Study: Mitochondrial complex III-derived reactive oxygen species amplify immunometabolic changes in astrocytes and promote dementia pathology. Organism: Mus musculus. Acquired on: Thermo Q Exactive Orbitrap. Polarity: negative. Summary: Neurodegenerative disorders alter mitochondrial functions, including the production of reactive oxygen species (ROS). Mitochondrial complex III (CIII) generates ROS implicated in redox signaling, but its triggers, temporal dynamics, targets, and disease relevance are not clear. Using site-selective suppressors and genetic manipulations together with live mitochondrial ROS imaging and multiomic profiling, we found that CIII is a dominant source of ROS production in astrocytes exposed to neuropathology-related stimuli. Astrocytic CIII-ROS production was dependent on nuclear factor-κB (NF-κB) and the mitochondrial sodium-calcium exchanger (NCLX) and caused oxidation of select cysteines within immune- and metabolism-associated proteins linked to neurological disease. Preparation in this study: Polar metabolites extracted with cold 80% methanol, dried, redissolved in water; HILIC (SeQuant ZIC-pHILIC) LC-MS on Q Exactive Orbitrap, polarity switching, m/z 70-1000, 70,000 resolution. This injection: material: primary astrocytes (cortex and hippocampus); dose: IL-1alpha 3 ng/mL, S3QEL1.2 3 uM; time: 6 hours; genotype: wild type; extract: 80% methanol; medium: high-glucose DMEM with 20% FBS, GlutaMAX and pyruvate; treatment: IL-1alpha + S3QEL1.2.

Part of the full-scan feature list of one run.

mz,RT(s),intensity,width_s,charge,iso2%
304.115,682,5.5e6,13,1,1
328.058,682,1.0e6,25,-,-
101.024,682,5.4e5,8,-,-
119.035,683,2.3e6,5,-,-
146.046,684,1.4e8,6,1,-
122.025,684,5.6e5,7,-,-
247.093,685,6.8e6,12,1,1
146.046,688,1.7e8,8,1,1
102.056,688,4.1e6,13,1,-
147.043,688,6.1e5,12,1,-
315.081,689,2.2e6,11,1,2
337.063,689,4.6e5,11,1,-
161.065,690,1.5e6,5,-,-
146.040,690,1.2e6,12,-,-
101.024,690,6.7e5,8,-,-
166.018,690,6.1e5,12,1,-
130.087,690,6.0e5,29,-,-
308.098,690,4.6e5,8,1,-
286.060,691,8.8e6,13,1,4
122.025,693,5.9e5,19,-,-
124.040,694,1.2e6,17,-,-
329.096,694,6.0e5,8,1,-
160.061,695,2.8e7,8,1,1
218.067,695,1.1e6,11,1,-
116.072,695,6.6e5,77,-,-
301.065,696,6.2e5,12,1,-
142.051,697,1.3e6,27,1,-
132.025,697,4.8e5,6,-,-
88.040,700,1.5e6,21,1,-
124.040,700,1.2e6,13,-,-
132.030,701,7.8e7,18,1,1
133.033,701,3.7e6,18,1,1
287.050,701,1.4e6,10,-,-
115.004,701,1.0e6,22,1,-
231.062,701,6.9e5,13,1,-
114.020,702,6.7e5,38,-,-
110.985,703,1.3e6,16,-,-
274.104,703,7.6e5,11,1,-
132.035,703,5.5e5,19,1,11
188.962,705,5.7e5,17,-,-
188.056,706,1.7e6,13,1,-
261.073,706,9.1e5,11,1,-
194.906,706,7.6e5,41,-,-
300.049,706,7.1e5,17,-,-
161.045,710,3.7e6,13,1,-
273.038,711,1.7e7,13,1,2
175.047,711,4.5e5,15,-,-
162.041,712,1.6e7,7,1,1
155.002,712,1.3e6,59,-,-
201.025,712,7.5e5,76,-,-
144.030,713,5.9e6,12,1,1
141.017,713,2.1e6,56,1,-
266.014,713,9.4e5,13,-,-
122.025,713,5.4e5,29,1,-
116.928,713,4.6e5,16,-,-
215.033,714,2.4e7,12,1,34
89.024,714,2.8e6,49,-,-
350.090,714,2.5e6,12,1,2
124.040,714,1.2e6,27,-,-
349.093,714,6.4e5,12,-,-
291.049,714,5.0e5,13,-,-
239.077,716,3.3e7,15,1,2
179.056,716,2.5e7,15,1,1
194.046,716,4.9e5,13,-,-
140.012,717,7.6e6,12,-,-
320.075,717,8.2e5,10,1,-
203.067,717,8.2e5,18,1,-
334.054,717,7.9e5,11,1,-
275.125,717,7.8e5,10,1,-
171.006,718,2.2e7,10,1,1
367.105,718,2.5e6,11,1,4
196.073,718,2.0e6,10,1,-
258.038,718,1.7e6,11,1,-
351.070,718,7.3e5,10,1,-
366.109,718,6.4e5,11,-,-
343.020,719,1.2e6,9,1,4
212.963,719,5.3e5,11,-,-
95.976,719,4.8e5,26,-,-
248.983,720,1.7e6,11,1,4
233.078,720,9.6e5,11,1,-
290.099,720,5.8e5,9,1,-
174.041,723,2.4e7,10,1,1
221.060,723,7.4e5,15,1,-
130.051,723,6.7e5,13,-,-
78.959,724,1.5e6,10,-,-
426.022,725,2.7e6,13,1,2
421.064,725,1.8e6,9,1,3
632.100,725,4.7e5,7,1,-
210.028,727,1.4e7,11,1,1
192.018,727,1.5e6,10,1,-
131.035,727,1.3e6,15,-,-
232.010,727,5.7e5,13,1,-
119.035,728,2.4e6,51,-,-
155.002,728,1.2e6,15,-,-
161.045,729,1.8e6,13,-,-
613.140,730,2.2e6,12,1,6
606.074,733,2.3e7,9,1,5
302.533,733,1.4e6,11,2,-
247.039,733,8.1e5,10,1,4
628.056,733,5.1e5,6,1,-
147.030,734,8.8e5,12,-,-
333.059,734,6.3e5,10,1,-
96.970,735,2.1e7,4,-,-
266.967,735,1.9e6,5,-,-
168.991,735,1.7e6,9,1,-
159.030,736,4.1e6,7,1,-
402.994,736,1.4e6,7,-,-
229.012,736,1.2e6,8,-,-
326.989,736,7.8e5,7,-,-
115.040,736,5.9e5,57,1,-
260.023,736,5.5e5,19,1,-
405.982,736,4.8e5,7,-,-
308.005,736,4.5e5,11,-,-
117.019,738,9.5e6,4,1,2
132.946,738,2.9e6,4,-,-
147.030,739,2.8e6,8,1,-
96.969,740,3.4e8,6,1,1
117.019,740,1.4e7,7,1,1
191.020,740,1.3e6,35,1,-
129.019,740,7.1e5,13,-,-
195.020,740,7.1e5,18,-,-
292.938,740,5.9e5,18,-,-
73.029,740,4.7e5,10,-,-
78.959,741,2.5e7,12,-,-
390.900,741,1.4e7,14,-,-
488.877,741,3.1e6,14,-,-
112.040,741,2.4e6,11,-,-
586.854,741,1.3e6,13,-,-
156.991,741,8.1e5,21,-,-
97.974,741,6.8e5,17,-,-
194.946,742,6.4e8,18,1,2
176.936,742,2.6e8,18,1,1
292.923,742,1.4e8,16,1,3
132.946,742,5.9e6,6,-,-
158.925,742,3.1e6,7,-,-
134.943,742,2.1e6,12,-,-
314.905,742,1.7e6,49,-,-
216.928,742,1.0e6,38,-,-
254.913,742,8.7e5,30,-,-
684.831,742,6.5e5,18,-,-
782.807,742,4.7e5,12,-,-
96.969,744,3.5e8,5,1,1
130.087,744,5.2e5,320,-,-
112.040,745,3.5e6,8,1,-
190.018,745,2.5e6,18,-,-
176.929,745,2.1e6,18,-,-
287.995,745,1.7e6,18,1,-
195.016,745,8.3e5,13,-,-
152.996,746,6.0e5,28,-,-
96.969,747,3.3e8,5,-,-
194.953,747,2.0e6,18,-,-
175.025,747,8.2e5,12,-,-
221.067,747,7.7e5,40,-,-
194.877,747,6.1e5,10,-,-
414.846,750,5.7e6,37,-,-
122.025,750,6.4e5,30,-,-
96.969,751,2.8e8,5,-,-
174.947,752,2.8e6,34,-,-
334.879,752,1.1e6,42,-,-
87.009,752,6.6e5,82,-,-
398.886,753,7.7e5,37,-,-
78.959,754,2.0e7,17,-,-
128.035,756,6.3e6,185,-,-
124.040,756,1.4e6,22,-,-
178.972,756,6.6e5,47,-,-
113.024,756,5.8e5,351,-,-
145.014,757,7.6e5,4,-,-
512.822,758,4.8e6,42,1,-
259.022,758,1.0e6,20,1,10
112.999,758,8.3e5,154,-,-
124.040,759,1.4e6,4,-,-
96.973,759,8.2e5,6,-,-
356.999,761,6.1e5,22,1,-
163.025,762,1.4e6,6,-,-
96.974,764,4.8e5,15,-,-
119.035,766,2.4e6,28,-,-
289.115,766,7.2e5,12,1,-
196.894,767,2.3e6,35,-,-
101.024,767,2.0e6,19,1,-
124.040,767,1.4e6,10,-,-
145.014,768,6.5e6,14,1,1
163.025,768,2.2e6,7,1,-
88.040,768,4.7e5,17,1,-
122.025,769,5.3e5,9,1,-
89.024,771,2.3e6,33,-,-
610.799,771,7.9e5,39,1,6
96.970,776,4.2e7,19,-,-
122.025,776,5.8e5,5,-,-
412.882,778,1.4e6,50,-,-
238.977,779,2.0e6,12,1,2
155.002,779,1.1e6,27,-,-
237.981,779,5.0e5,11,-,-
184.001,780,1.1e6,11,1,-
230.991,780,8.5e5,19,1,-
133.009,780,7.0e5,10,1,-
122.025,780,5.5e5,5,-,-
274.025,782,5.0e5,12,1,33
275.022,783,1.9e6,11,1,2
71.014,783,5.8e5,16,-,-
133.014,784,1.2e8,14,1,1
115.004,785,8.4e6,20,1,1
168.991,785,6.7e5,15,-,-
133.020,788,7.3e5,13,-,-
78.959,790,2.2e6,5,-,-
603.965,790,9.4e5,20,-,-
312.464,790,8.3e5,16,2,-
201.025,792,9.4e5,25,1,13
122.025,792,5.8e5,75,-,-
625.935,792,5.4e5,16,1,18
505.988,793,2.5e7,16,1,3
263.475,793,7.2e6,15,2,-
426.022,793,3.0e6,15,1,3
587.979,793,3.0e6,15,1,17
293.486,793,2.8e6,16,2,-
264.473,793,9.1e5,16,1,-
723.911,793,5.1e5,23,1,17
565.047,796,2.0e7,15,1,5
117.019,798,7.7e5,81,-,-
134.047,803,8.8e5,103,-,-
356.999,803,6.5e5,15,1,-
101.024,804,6.1e5,59,-,-
402.995,805,1.9e6,16,1,2
78.959,806,1.2e6,51,-,-
96.970,809,1.4e7,18,-,-
161.009,809,6.2e5,15,1,-
254.913,811,1.4e6,23,-,-
334.880,811,1.1e6,19,1,-
412.882,814,7.1e5,23,-,-
175.036,815,1.5e6,13,1,-
314.905,815,9.4e5,25,-,-
132.030,815,6.5e5,13,1,-
152.986,815,5.7e5,14,-,-
259.022,819,1.3e6,14,1,2
272.000,819,9.1e5,15,1,6
262.963,822,6.8e5,25,-,-
709.122,825,5.7e5,14,1,14
611.144,827,5.1e6,14,1,10
305.069,827,4.0e6,14,2,-
141.017,829,1.6e6,24,-,-
155.002,829,1.1e6,71,1,-
184.985,832,2.8e7,24,1,-
370.978,832,1.5e7,13,1,3
282.962,832,3.7e6,24,1,3
284.911,832,7.9e5,15,-,-
226.942,832,4.5e5,26,-,-
394.924,833,4.8e5,13,1,-
124.040,834,1.5e6,85,-,-
324.919,834,5.3e5,39,1,11
96.970,839,8.6e6,5,-,-
216.928,847,7.2e5,27,-,-
254.913,848,1.2e6,17,-,-
353.004,848,9.0e5,13,1,3
334.880,848,4.8e5,20,-,-
119.035,852,2.3e6,73,-,-
168.981,854,7.9e5,14,1,5
264.951,855,6.1e5,8,-,-
352.968,855,6.1e5,10,1,-
78.959,856,2.0e6,5,-,-
244.952,856,8.3e5,14,-,-
96.970,859,7.1e6,5,-,-
194.936,859,1.0e6,15,-,-
88.988,859,4.7e5,15,-,-
166.975,860,1.2e7,15,1,-
334.957,860,4.8e6,10,1,3
282.953,860,8.1e5,28,-,-
96.969,861,7.5e6,35,-,-
119.035,861,2.4e6,23,-,-
264.942,863,1.9e7,14,1,5
266.900,863,8.3e5,14,-,-
176.926,864,3.0e6,13,-,-
251.962,864,1.1e6,16,2,-
281.972,864,6.5e5,16,2,-
402.995,865,7.7e5,15,1,3
482.961,866,4.3e6,16,1,4
89.024,866,1.9e6,6,-,-
564.951,866,5.1e5,15,1,16
194.927,869,4.0e7,14,1,9
96.960,869,1.5e7,17,1,9
216.909,870,2.1e6,15,-,-
195.927,870,6.3e5,14,-,-
89.024,873,1.9e6,18,-,-
131.083,873,6.3e5,18,1,-
174.937,875,9.8e5,18,-,-
117.019,875,6.4e5,181,-,-
101.024,875,5.8e5,193,-,-
138.971,877,5.1e5,13,-,-
194.936,878,1.4e6,13,-,-
481.977,879,1.7e6,17,1,3
141.017,879,1.6e6,8,-,-
281.480,881,8.2e5,17,2,-
122.025,881,5.6e5,27,-,-
288.987,881,4.9e5,12,1,-
119.035,884,2.3e6,6,-,-
155.002,884,1.1e6,122,-,-
89.024,887,1.7e6,6,-,-
294.993,887,5.4e5,23,1,6
191.020,888,5.7e7,27,1,1
111.009,888,1.8e6,29,1,-
124.040,890,1.5e6,149,-,-
87.009,890,6.9e5,288,-,-
173.009,893,4.0e6,16,1,1
129.019,893,1.7e6,16,1,-
96.970,897,5.7e6,5,-,-
112.999,897,6.5e5,155,-,-
122.025,900,5.4e5,130,-,-
96.970,904,5.3e6,5,-,-
141.017,906,1.7e6,14,-,-
89.024,909,1.7e6,7,-,-
96.970,910,5.3e6,18,-,-
141.017,910,1.7e6,5,-,-
194.946,918,2.2e6,82,-,-
141.017,918,1.7e6,14,-,-
176.936,918,9.2e5,81,-,-
174.947,921,1.2e6,48,-,-
254.913,921,9.9e5,35,-,-
216.981,921,7.3e5,17,1,5
521.983,925,1.3e6,18,1,-
271.473,925,4.6e5,19,-,-
141.017,931,1.6e6,5,-,-
96.970,934,4.5e6,5,-,-
89.024,934,1.5e6,11,-,-
216.928,939,6.9e5,87,-,-
145.098,940,1.3e7,9,-,-
96.970,941,4.5e6,9,-,-
146.101,944,1.0e6,20,1,-
579.027,945,2.2e6,15,1,5
306.076,946,6.3e5,81,-,-
265.057,946,5.3e5,25,-,-
141.017,953,1.7e6,21,-,-
173.104,953,1.0e6,5,-,-
141.017,956,1.7e6,9,-,-
89.024,958,1.6e6,6,-,-
141.017,968,1.8e6,6,-,-
173.104,974,1.1e7,14,1,-
141.017,974,1.8e6,6,-,-
131.083,975,9.1e5,24,1,-
271.081,975,7.5e5,30,-,-
89.024,977,1.6e6,5,-,-
255.107,977,5.8e5,30,1,-
293.063,977,5.0e5,32,-,-
96.970,982,3.4e6,8,-,-
155.002,982,1.1e6,9,-,-
89.024,987,1.7e6,34,-,-
119.035,988,2.3e6,143,-,-
141.017,988,1.9e6,14,-,-
155.002,989,1.1e6,13,-,-
96.970,998,3.3e6,8,-,-
155.002,1000,1.0e6,5,-,-
155.002,1005,1.0e6,9,-,-
320.062,1011,9.3e6,17,1,2
302.052,1011,2.8e6,17,1,2
155.002,1014,1.0e6,10,-,-
96.970,1019,3.1e6,24,-,-
116.929,1019,2.0e6,92,-,-
89.024,1021,1.6e6,13,-,-
122.025,1022,5.1e5,9,-,-
141.017,1026,2.0e6,38,-,-
196.895,1026,6.2e5,65,-,-
195.906,1031,5.0e5,58,1,-
194.906,1033,3.0e6,59,-,-
89.024,1033,1.6e6,12,-,-
122.025,1033,4.9e5,11,-,-
119.035,1035,2.2e6,23,-,-
155.002,1035,1.0e6,31,-,-
141.017,1037,2.1e6,11,-,-
221.025,1045,1.0e6,196,-,-
89.024,1046,1.6e6,15,-,-
179.014,1047,9.5e5,187,-,-
141.017,1050,2.2e6,13,1,-
178.973,1050,7.3e5,75,-,-
122.025,1051,5.1e5,19,-,-
